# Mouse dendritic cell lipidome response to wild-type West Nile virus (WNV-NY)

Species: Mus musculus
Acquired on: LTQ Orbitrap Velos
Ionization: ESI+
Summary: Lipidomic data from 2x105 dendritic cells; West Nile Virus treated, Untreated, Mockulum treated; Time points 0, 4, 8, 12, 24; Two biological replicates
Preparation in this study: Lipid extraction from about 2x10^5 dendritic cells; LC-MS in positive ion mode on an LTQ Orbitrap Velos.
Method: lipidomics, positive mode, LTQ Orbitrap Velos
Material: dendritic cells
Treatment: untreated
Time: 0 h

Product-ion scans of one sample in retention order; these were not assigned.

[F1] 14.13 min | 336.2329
91.8623   5.62
95.0867   9.89
149.0126   8.68
149.1877   6.29
170.0125   11.65
175.0117   7.24
214.1177   7.01
218.1544   7.35
222.7489   6.35
260.1662   25.63
262.1553   12.12
267.8593   8.91
275.2240   7.74
276.1950   17.15
290.2112   22.11
307.0908   7.03
318.2134   100.00
319.2672   16.00

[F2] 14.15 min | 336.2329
149.1639   4.82
150.0765   5.62
164.2157   2.70
170.1235   3.00
194.1330   3.73
195.1740   3.03
196.0517   3.87
205.1935   5.49
206.1583   5.50
223.1977   9.44
224.1353   8.26
235.2090   4.44
237.2284   3.88
239.2762   2.32
244.2639   2.58
248.2459   4.19
254.1761   2.37
260.2437   34.33
262.2471   4.22
264.2809   4.16
273.2328   2.91
274.2053   2.28
277.2669   2.69
280.1860   6.92
281.3053   2.91
290.3092   7.57
291.3144   19.30
292.2734   8.53
298.3669   4.19
301.3503   2.73
304.1913   5.85
305.1564   3.48
308.2725   5.22
309.2509   4.91
318.2445   100.00
319.3181   29.42

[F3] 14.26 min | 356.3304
105.1049   2.34
153.1217   2.35
157.1495   3.59
188.1929   2.19
202.1257   6.09
208.0834   4.33
222.1740   4.45
226.2856   4.82
234.2184   2.53
237.2031   8.86
254.8362   2.10
264.2462   7.41
266.2558   11.72
267.2576   2.36
268.0914   7.50
276.2652   3.55
278.0202   3.68
279.2612   3.11
283.2661   12.81
284.2729   69.87
292.2573   21.45
296.2465   11.96
297.1792   5.11
302.3455   2.31
303.2214   3.72
308.3449   3.20
310.2047   3.27
318.2170   23.96
319.3478   2.82
320.3620   5.18
324.2432   4.09
325.1630   2.16
326.1195   3.59
336.3048   5.35
338.2541   100.00
339.3064   32.84

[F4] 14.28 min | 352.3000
92.9390   41.10
97.1202   46.40
116.0130   43.22
133.8382   40.06
138.9572   46.59
157.1561   39.15
203.0629   48.45
290.1370   42.15
317.2479   89.40
320.2322   89.97
334.2790   62.27
335.2989   100.00
340.3826   45.96

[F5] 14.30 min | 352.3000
109.0932   3.03
153.1807   2.92
155.1023   2.95
184.2152   2.80
195.1942   2.74
197.1334   5.54
212.0231   2.86
225.1263   5.84
235.0931   3.42
250.0908   4.29
262.2509   4.51
277.0940   4.75
278.1877   4.28
279.1970   3.25
280.2489   4.33
282.2369   11.26
292.2775   12.73
293.0166   6.17
294.2431   43.73
295.2505   6.43
296.1500   10.17
297.3306   4.34
298.3564   5.22
306.3434   5.11
307.2843   13.62
308.2169   5.44
310.2115   4.74
310.8692   3.89
317.3415   11.20
320.2245   100.00
320.9886   7.47
323.9875   15.81
334.2372   71.24
335.3007   71.48
336.1321   3.80
352.2955   20.02

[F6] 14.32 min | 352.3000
142.0999   2.61
157.1045   3.12
167.0242   3.35
177.2174   3.24
189.0916   2.43
195.1297   2.86
203.2321   2.27
210.1561   2.30
250.2775   4.16
253.1348   3.94
264.2780   2.10
265.2297   3.57
280.3171   12.03
282.2326   4.28
286.0652   4.34
290.0086   4.61
292.2095   3.89
294.1403   40.41
296.2386   11.56
306.3362   11.37
307.2454   6.85
308.2397   4.07
310.2858   4.73
316.3080   2.30
317.2710   9.22
320.2231   100.00
322.2044   3.12
322.8236   4.28
324.3246   6.92
325.1783   3.69
329.7848   5.69
334.2499   67.87
335.3232   48.80

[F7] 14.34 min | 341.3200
128.1649   2.00
136.0471   2.19
149.0974   2.63
168.0084   2.08
182.0996   9.68
185.0611   2.71
196.0138   2.06
201.1415   2.08
211.1847   2.00
238.1420   2.08
239.2171   2.59
241.1962   4.48
248.3124   2.16
250.2928   3.79
251.2213   3.84
260.2199   2.03
271.1824   2.46
275.3430   3.09
276.2185   2.88
278.0867   15.62
281.2870   22.25
282.1759   2.81
285.2433   2.02
288.2825   4.14
293.1369   32.40
294.2113   3.91
295.3498   6.02
296.2339   100.00
297.1418   4.41
299.2257   9.87
305.3521   2.10
306.3226   5.82
309.2558   4.61
323.2360   24.51
324.2483   79.93

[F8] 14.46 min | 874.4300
245.2480   17.00
263.1895   16.31
280.2697   62.16
446.3355   2.51
473.1907   2.49
509.1551   5.80
539.1443   46.70
565.2607   14.70
595.2395   100.00
816.6500   3.13
854.6362   2.02
856.4561   3.27
865.0697   4.39

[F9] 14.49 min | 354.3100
103.0762   5.56
116.0538   100.00
117.0572   3.94
172.9822   3.76
190.9910   2.80
206.9697   39.20
224.9803   11.14
244.0552   2.62
245.0634   9.59
278.0439   7.35
290.0437   11.36
318.2425   16.91
319.9997   5.07

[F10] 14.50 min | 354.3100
103.0577   26.49
175.0648   8.62
210.1768   2.05
266.9366   6.57
277.8944   2.68
282.2753   2.46
290.0631   4.25
291.0689   21.41
296.2793   3.56
309.1344   2.02
310.2635   4.96
318.2278   100.00
319.1792   2.75
322.2076   2.31
326.1916   2.58
336.3195   16.99
337.3311   11.94

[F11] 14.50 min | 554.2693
110.8953   21.88
186.8477   25.76
224.1023   22.25
239.0483   49.00
289.1385   22.84
352.6791   20.09
396.1060   39.28
397.1127   63.67
423.0026   100.00
453.1734   49.71
499.0337   39.72

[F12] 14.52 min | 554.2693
187.2040   2.76
195.1772   3.61
230.1374   5.49
239.0126   5.59
255.1067   2.89
261.2063   6.63
278.3004   14.76
281.2879   5.36
309.3569   3.79
350.2878   5.17
368.9291   4.29
391.3863   3.39
402.3431   4.45
451.5459   6.79
452.3023   22.67
453.2637   74.17
454.2932   6.22
482.4397   5.91
494.2232   7.15
496.5331   4.79
497.2934   4.92
498.9222   100.00
500.9057   3.46
503.3238   4.03
505.4453   2.96
509.3951   9.31
510.2133   4.12
512.5938   3.23
518.3701   4.05
522.3948   20.97
524.2740   4.47
525.2900   3.34
536.3776   29.64
537.4274   19.93
541.9940   4.89
545.5201   6.20

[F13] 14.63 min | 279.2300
97.0740   2.27
123.1386   3.88
125.0969   3.26
135.1180   14.56
152.1621   2.24
161.0888   4.99
163.0692   5.26
165.1684   2.35
177.2281   4.21
196.2246   3.30
203.2058   2.82
205.2630   4.69
221.2387   19.17
224.2389   2.78
245.2195   100.00
262.3190   10.89
264.1344   3.29

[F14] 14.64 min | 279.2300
95.0852   2.05
97.0898   2.24
121.0992   2.79
128.0965   2.51
137.1039   2.23
142.1222   4.10
163.1822   2.28
170.1695   2.31
175.2241   2.85
177.2159   3.93
189.1497   2.10
196.1272   2.36
221.2767   12.48
224.1938   2.97
245.2128   64.06
262.3166   8.37
263.2415   100.00
264.2031   4.10

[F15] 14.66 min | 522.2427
296.2531   3.36
449.1191   100.00
450.2345   3.11
459.3402   2.58
466.1161   12.45
503.2940   3.56
504.4186   14.17
505.2010   46.26

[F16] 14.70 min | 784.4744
184.0415   2.02
279.2632   2.01
280.3289   7.85
318.2880   3.05
368.2504   5.53
381.4164   2.50
386.4223   2.01
441.4378   2.49
449.2795   9.59
487.2052   2.58
515.3392   2.45
517.4515   2.35
577.6615   2.37
613.7340   3.73
629.6153   2.40
689.4838   2.13
726.4575   2.64
728.4286   100.00
729.1063   5.16
740.4739   5.10
741.6003   2.02
754.4435   3.13
766.4819   33.98
767.3986   16.87
775.6189   2.85

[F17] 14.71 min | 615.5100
280.2855   5.29
289.1724   3.09
307.9389   4.13
308.8682   4.69
312.2613   3.23
318.1843   100.00
319.2238   17.24
320.2886   14.90
336.2427   6.91
355.3312   3.50
357.1610   6.44
358.1271   3.52
397.1876   3.95
416.3112   3.20
423.2838   3.73
457.3838   4.16
473.1586   3.05
488.2092   4.15
502.9907   4.70
513.9036   4.07
524.4265   4.81
530.3604   4.16
544.2111   3.69
557.3763   16.09
558.2472   3.61
559.3226   4.82
572.3132   8.99
579.6022   6.95
580.3415   3.60
581.4041   4.59
595.3815   9.18
597.2261   29.96
598.3484   88.96
606.0479   28.54
607.1205   7.93
613.3140   3.54

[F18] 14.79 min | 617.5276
320.2548   100.00
524.2797   2.06
581.5332   8.15
599.6069   13.54
600.5444   7.86

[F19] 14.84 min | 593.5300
249.0998   7.53
294.1103   5.87
297.1871   6.12
308.7860   6.13
310.2877   19.31
327.3708   28.86
332.2059   7.90
337.2783   7.12
347.2775   7.51
358.3390   6.17
405.3911   13.18
425.3130   6.30
440.4655   7.26
446.9028   9.01
462.1880   6.83
467.4510   7.97
487.2717   10.04
505.3591   6.30
508.4268   10.99
522.5190   10.68
531.1674   7.79
533.3707   8.64
535.7001   9.81
537.2900   14.97
538.2588   21.37
547.5110   6.93
557.7385   8.91
558.4424   10.45
561.4399   6.21
564.8329   8.67
565.6187   6.22
575.5288   100.00
576.5016   39.31
577.7640   7.34
584.4529   6.81
585.6120   6.88

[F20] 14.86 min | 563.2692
197.1358   3.80
252.1497   3.02
254.1923   4.54
284.2082   5.68
308.2093   3.00
331.0728   9.65
340.9828   3.41
369.1357   12.18
387.2509   8.72
408.8651   4.81
413.3768   3.07
419.4380   4.17
433.2320   2.98
435.3150   3.05
445.0373   2.67
449.5290   3.96
461.5109   3.92
463.7180   2.42
466.9417   3.16
500.4819   6.64
503.1345   2.28
505.2371   2.84
507.1954   28.22
510.5214   3.13
518.1323   30.83
518.8780   3.91
527.4735   25.59
528.4856   15.54
531.4130   3.28
536.6150   2.32
541.7587   6.55
545.3986   100.00
546.5704   33.67
551.8026   3.98
553.8519   2.69
554.7073   7.61

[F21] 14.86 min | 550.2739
147.8884   4.61
194.1678   4.93
260.9937   15.56
280.0516   4.19
315.7077   4.65
316.0336   4.17
316.0535   3.98
318.2162   7.37
337.0279   16.09
347.0387   4.63
393.0889   92.24
395.7160   5.00
449.1521   100.00

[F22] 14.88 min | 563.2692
283.1344   2.51
284.3080   2.43
291.3051   3.35
307.3573   2.55
331.2561   2.64
361.3400   4.76
369.2302   11.78
370.0772   3.19
387.2788   7.57
391.3233   4.98
392.2304   3.77
417.4012   3.53
418.5122   2.98
419.4238   6.90
432.5309   3.16
433.4774   4.55
434.3617   4.30
446.8110   3.94
447.4762   3.45
450.2323   2.44
464.5577   2.37
465.3684   5.77
500.4356   2.94
507.2902   21.11
511.5315   4.03
517.2273   6.52
518.2902   22.49
521.5690   2.84
526.7885   4.90
527.5705   26.44
528.4851   5.79
545.4500   100.00
546.5341   28.34
553.1520   3.25
555.0394   5.05
557.4236   6.40

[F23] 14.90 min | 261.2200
109.0911   2.65
121.1344   6.16
127.1487   4.63
131.1542   2.46
133.0355   4.71
135.0358   7.57
137.1171   2.05
147.0454   6.82
149.1241   6.50
159.0728   10.42
161.0808   6.54
163.1515   15.92
165.1539   2.62
173.1098   6.93
175.1113   3.18
177.1534   9.42
179.2130   2.53
187.1129   3.23
201.1397   3.69
215.1135   3.10
219.2361   2.28
233.1741   8.91
243.1817   100.00

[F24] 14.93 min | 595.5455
407.0046   11.36
509.0747   4.10
539.1312   100.00
540.1328   12.84
565.1404   15.70
566.3101   2.84

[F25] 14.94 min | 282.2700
95.0861   2.07
136.1194   2.15
166.9443   1.55
223.2368   3.42
247.2351   16.75
260.0806   1.80
265.2463   19.18
271.9625   2.11
278.0756   2.03
282.2719   100.00

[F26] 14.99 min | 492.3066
194.9149   100.00
195.9039   3.63
235.0839   2.59
406.2867   2.53
432.1403   5.81
436.2241   2.46
437.3276   2.05
439.3325   2.20
447.3907   4.47
448.2571   2.55
456.2071   2.04
457.3997   6.62
474.3921   25.39
475.3704   12.82
482.7325   2.87
484.1881   7.09

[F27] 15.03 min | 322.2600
192.1973   2.66
250.2498   6.07
251.0027   2.67
252.1035   2.14
259.1392   2.59
262.2124   3.34
266.0826   4.63
275.9678   2.04
277.1630   2.51
280.2545   2.18
287.3211   4.39
290.2350   9.35
304.2219   35.22
305.1827   100.00

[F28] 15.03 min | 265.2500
95.0865   62.77
96.0895   40.12
110.1059   43.79
115.0312   30.03
124.9431   36.03
142.0391   30.12
165.8181   32.18
169.9913   28.49
177.8208   31.75
183.1703   28.66
186.1508   31.83
229.1018   47.94
247.1136   56.64
247.2347   100.00

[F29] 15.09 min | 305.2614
121.0466   3.26
133.1120   12.11
137.0932   5.44
151.0257   44.54
152.1833   2.09
161.0522   3.05
165.2088   2.96
167.1066   2.37
175.1938   4.26
179.0709   11.53
189.2360   3.73
190.0874   2.07
191.1543   2.20
193.1811   2.30
195.1117   3.14
205.1577   5.13
221.1411   3.72
231.2071   3.51
233.0686   10.06
235.2280   2.84
243.1980   5.70
245.1657   7.29
247.2471   3.35
249.2029   9.58
259.2025   13.65
261.1911   6.15
269.2826   8.85
270.8114   2.17
273.1787   5.11
275.2425   2.20
277.2875   15.63
286.2757   16.08
287.2259   100.00
288.1841   56.30

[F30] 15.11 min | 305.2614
133.0115   3.27
139.1611   2.04
141.9707   1.58
149.0709   3.00
151.1794   26.42
161.0492   2.55
163.1820   2.22
165.0350   1.99
179.0622   16.31
193.1679   3.33
211.0526   1.65
213.2146   1.97
219.2085   2.57
221.2234   6.23
227.0856   2.84
231.1251   3.89
233.1469   9.92
235.2369   2.79
243.2632   6.44
245.2222   4.88
249.1317   8.32
259.2527   9.49
263.3203   2.72
269.2562   3.07
270.1635   6.37
273.1920   3.77
277.2428   6.56
286.3580   7.65
287.2141   78.71
288.1898   37.89
289.1023   4.91
296.8516   2.50
305.2581   100.00

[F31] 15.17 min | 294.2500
170.0761   34.79
196.1545   2.39
210.1259   11.03
224.1312   5.25
231.1679   7.15
241.1113   6.41
259.1755   20.19
276.2042   63.43
277.1833   100.00

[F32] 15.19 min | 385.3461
88.1012   10.08
255.2777   2.93
280.2586   100.00
285.2732   3.40
297.2455   2.32
309.0962   2.05
313.3272   12.59
325.2043   5.45
327.1553   2.69
329.1550   3.44
339.2647   3.30
340.2523   3.20
344.2864   2.44
349.3494   3.54
353.2570   8.13
355.3028   2.21
357.1945   2.29
367.2577   29.17
368.1649   6.26
369.2786   4.09

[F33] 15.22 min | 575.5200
170.1789   2.15
261.2579   3.75
278.1985   15.01
279.2503   10.25
280.2462   6.31
296.1572   100.00
404.4449   2.76
433.2270   12.01
434.3430   2.07
475.4709   4.33
517.1923   19.92
540.5443   8.35
543.3240   2.01
557.4378   18.37
558.4371   21.31
566.4838   2.43

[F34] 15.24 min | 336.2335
150.0901   2.16
220.1325   100.00
318.2140   10.23
318.3022   2.44
319.2654   5.82

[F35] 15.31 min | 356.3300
95.9287   14.33
107.0892   13.20
116.0539   100.00
196.0896   13.47
206.9662   15.36
208.9665   35.13
220.1792   14.72
238.1892   43.19
252.1674   19.16
262.0864   14.79
266.2215   31.62
268.8178   14.07
270.8969   15.50
284.2338   46.98
285.0143   18.51
302.2430   92.42
318.2421   69.44
347.3828   14.32

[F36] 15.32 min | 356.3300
166.2026   2.00
237.2881   11.44
238.2292   7.61
264.3031   2.02
266.2193   14.95
267.0302   2.79
268.0880   5.36
284.2711   100.00
284.9759   4.63
289.3611   3.29
292.3219   6.32
294.3528   2.11
297.2663   6.05
311.2142   12.41
314.3435   4.39
318.2375   12.23
320.2807   3.23
338.3878   96.48
339.3178   8.62

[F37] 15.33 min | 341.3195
95.0862   100.00
106.0992   44.81
109.1016   61.02
121.1033   65.78
125.1581   51.71
135.1176   74.34
147.1165   66.70
151.1542   46.80
165.1247   52.74
169.8952   47.97
279.2353   75.55
280.9960   56.08
311.9686   46.30
324.9909   86.21

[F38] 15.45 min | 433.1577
147.1343   2.21
159.0507   3.95
215.0917   12.33
223.0205   10.68
226.9572   4.45
244.9567   14.98
271.2800   2.76
279.0775   29.44
321.0207   47.51
322.8758   7.32
335.1582   9.64
377.1171   100.00
378.0546   3.18
387.3018   2.51
388.1501   2.06
398.4780   6.22
414.3483   2.34
415.3038   9.72
416.3692   26.34

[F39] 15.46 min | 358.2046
91.0548   6.83
116.0538   100.00
129.8259   3.07
149.0243   11.52
204.1291   3.83
229.9747   40.24
239.9698   5.08
240.2271   3.30
242.2348   3.49
280.9421   3.54
283.0388   4.23
296.2574   4.79
299.1149   15.28
302.2343   3.23
314.1391   5.87
326.1037   7.97
330.1365   7.60
343.1062   19.42

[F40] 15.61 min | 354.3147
103.1008   67.19
113.1071   11.18
139.0443   14.18
172.0110   15.15
175.1328   15.52
196.0296   14.37
198.0652   9.52
213.2421   24.15
225.1303   11.44
235.1396   5.99
239.2741   10.97
256.1419   8.80
267.0491   31.01
280.3203   9.00
308.1395   53.96
309.3492   17.61
312.3268   20.12
313.0559   11.06
318.3053   100.00
325.0461   5.98
336.2986   81.15
337.2923   80.96
